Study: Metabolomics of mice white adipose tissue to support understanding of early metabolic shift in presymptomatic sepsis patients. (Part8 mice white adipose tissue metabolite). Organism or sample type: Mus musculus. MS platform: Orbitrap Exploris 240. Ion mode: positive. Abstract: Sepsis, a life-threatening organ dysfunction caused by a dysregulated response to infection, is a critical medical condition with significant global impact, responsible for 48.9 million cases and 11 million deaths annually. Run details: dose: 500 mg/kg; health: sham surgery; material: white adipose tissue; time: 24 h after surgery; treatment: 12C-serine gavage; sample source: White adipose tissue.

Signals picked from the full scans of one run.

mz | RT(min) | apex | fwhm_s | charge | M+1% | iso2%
328.011 | 10.42 | 5.6e4 | 5 | - | - | -
369.384 | 10.42 | 5.6e4 | 5 | - | - | -
355.286 | 10.42 | 5.6e4 | 5 | - | - | -
441.330 | 10.43 | 1.6e5 | 9 | - | - | -
285.298 | 10.43 | 8.0e4 | 43 | - | - | -
615.455 | 10.43 | 7.8e4 | 9 | - | - | -
278.247 | 10.43 | 7.0e4 | 11 | - | - | -
337.272 | 10.43 | 7.0e4 | 7 | - | - | -
207.174 | 10.43 | 6.6e4 | 7 | - | - | -
119.086 | 10.43 | 6.0e4 | 6 | - | - | -
85.101 | 10.44 | 8.6e4 | 46 | - | - | -
192.008 | 10.44 | 5.8e4 | 14 | - | - | -
549.415 | 10.46 | 6.5e4 | 5 | - | - | -
150.112 | 10.46 | 5.6e4 | 11 | - | - | -
471.236 | 10.47 | 5.9e5 | 5 | 1 | 26 | -
371.101 | 10.47 | 4.9e5 | 5 | 1 | 32 | 19
444.299 | 10.47 | 4.2e5 | 5 | 1 | 19 | -
449.254 | 10.47 | 4.0e5 | 5 | 1 | 26 | -
347.316 | 10.47 | 1.8e5 | 5 | - | - | -
653.407 | 10.47 | 7.2e4 | 11 | - | - | -
487.210 | 10.48 | 2.3e5 | 5 | - | - | -
505.390 | 10.48 | 1.3e5 | 19 | - | - | -
403.127 | 10.48 | 8.6e4 | 4 | - | - | -
532.710 | 10.48 | 7.6e4 | 22 | - | - | -
503.799 | 10.48 | 7.6e4 | 32 | - | - | -
200.165 | 10.48 | 6.6e4 | 11 | - | - | -
267.231 | 10.48 | 6.1e4 | 13 | - | - | -
337.932 | 10.48 | 5.8e4 | 4 | - | - | -
233.175 | 10.48 | 5.4e4 | 5 | - | - | -
776.573 | 10.49 | 1.1e5 | 4 | - | - | -
440.268 | 10.49 | 7.4e4 | 8 | - | - | -
454.767 | 10.49 | 6.2e4 | 11 | - | - | -
365.303 | 10.49 | 5.9e4 | 5 | - | - | -
288.290 | 10.49 | 5.7e4 | 7 | - | - | -
323.916 | 10.50 | 8.6e4 | 39 | - | - | -
479.371 | 10.50 | 7.3e4 | 16 | - | - | -
608.385 | 10.50 | 7.3e4 | 10 | - | - | -
185.153 | 10.50 | 7.3e4 | 4 | - | - | -
331.889 | 10.50 | 6.7e4 | 7 | - | - | -
526.431 | 10.50 | 6.6e4 | 3 | - | - | -
285.206 | 10.50 | 6.1e4 | 15 | - | - | -
103.050 | 10.50 | 6.1e4 | 12 | - | - | -
228.232 | 10.51 | 4.2e5 | 9 | - | - | -
733.550 | 10.51 | 7.5e4 | 3 | - | - | -
422.311 | 10.52 | 8.3e4 | 23 | - | - | -
511.328 | 10.52 | 8.2e4 | 4 | - | - | -
244.227 | 10.52 | 6.9e4 | 12 | - | - | -
595.371 | 10.52 | 6.6e4 | 8 | - | - | -
577.367 | 10.52 | 6.6e4 | 5 | - | - | -
514.790 | 10.52 | 6.1e4 | 5 | - | - | -
423.275 | 10.52 | 6.0e4 | 11 | - | - | -
571.429 | 10.52 | 5.9e4 | 6 | - | - | -
287.149 | 10.53 | 8.6e4 | 48 | - | - | -
187.096 | 10.53 | 7.1e4 | 7 | - | - | -
579.362 | 10.53 | 6.8e4 | 20 | - | - | -
521.773 | 10.53 | 6.8e4 | 14 | - | - | -
154.123 | 10.53 | 6.5e4 | 5 | - | - | -
557.850 | 10.53 | 6.4e4 | 5 | - | - | -
87.077 | 10.54 | 2.4e5 | 38 | - | - | -
314.269 | 10.54 | 1.9e5 | 5 | - | - | -
689.524 | 10.54 | 1.1e5 | 16 | - | - | -
505.891 | 10.54 | 1.1e5 | 18 | - | - | -
213.185 | 10.54 | 8.3e4 | 45 | - | - | -
207.159 | 10.54 | 6.9e4 | 5 | - | - | -
88.087 | 10.54 | 6.7e4 | 7 | - | - | -
632.277 | 10.54 | 5.7e4 | 8 | - | - | -
153.127 | 10.54 | 5.6e4 | 9 | - | - | -
507.793 | 10.55 | 8.6e4 | 35 | - | - | -
415.211 | 10.55 | 8.5e4 | 66 | - | - | -
249.206 | 10.55 | 7.7e4 | 90 | - | - | -
278.247 | 10.55 | 5.6e4 | 3 | - | - | -
644.495 | 10.56 | 3.5e5 | 5 | 1 | 46 | -
327.253 | 10.56 | 8.8e4 | 3 | - | - | -
199.126 | 10.56 | 7.8e4 | 45 | - | - | -
261.221 | 10.56 | 7.6e4 | 4 | - | - | -
230.890 | 10.56 | 5.8e4 | 5 | - | - | -
279.232 | 10.58 | 1.8e5 | 8 | - | - | -
197.154 | 10.58 | 7.0e4 | 7 | - | - | -
156.102 | 10.58 | 6.0e4 | 11 | - | - | -
600.468 | 10.59 | 4.4e5 | 5 | 1 | 36 | -
600.698 | 10.59 | 1.0e5 | 84 | - | - | -
359.243 | 10.59 | 7.7e4 | 13 | - | - | -
380.301 | 10.59 | 5.6e4 | 5 | - | - | -
515.262 | 10.60 | 4.1e5 | 5 | 1 | 24 | -
241.216 | 10.60 | 1.9e5 | 7 | - | - | -
531.236 | 10.60 | 1.2e5 | 4 | - | - | -
384.194 | 10.60 | 1.2e5 | 3 | - | - | -
565.855 | 10.60 | 8.3e4 | 3 | - | - | -
287.269 | 10.60 | 8.3e4 | 10 | - | - | -
177.956 | 10.60 | 6.9e4 | 20 | - | - | -
397.272 | 10.60 | 6.3e4 | 5 | - | - | -
184.133 | 10.60 | 6.2e4 | 7 | - | - | -
281.210 | 10.60 | 6.0e4 | 7 | - | - | -
379.238 | 10.61 | 4.6e5 | 4 | 1 | 28 | -
493.281 | 10.61 | 3.4e5 | 5 | 1 | 19 | -
250.086 | 10.61 | 3.1e5 | 5 | - | - | -
362.212 | 10.61 | 1.8e5 | 4 | 1 | 34 | -
115.039 | 10.61 | 1.4e5 | 18 | - | - | -
391.342 | 10.61 | 1.4e5 | 5 | - | - | -
135.080 | 10.61 | 1.4e5 | 9 | - | - | -
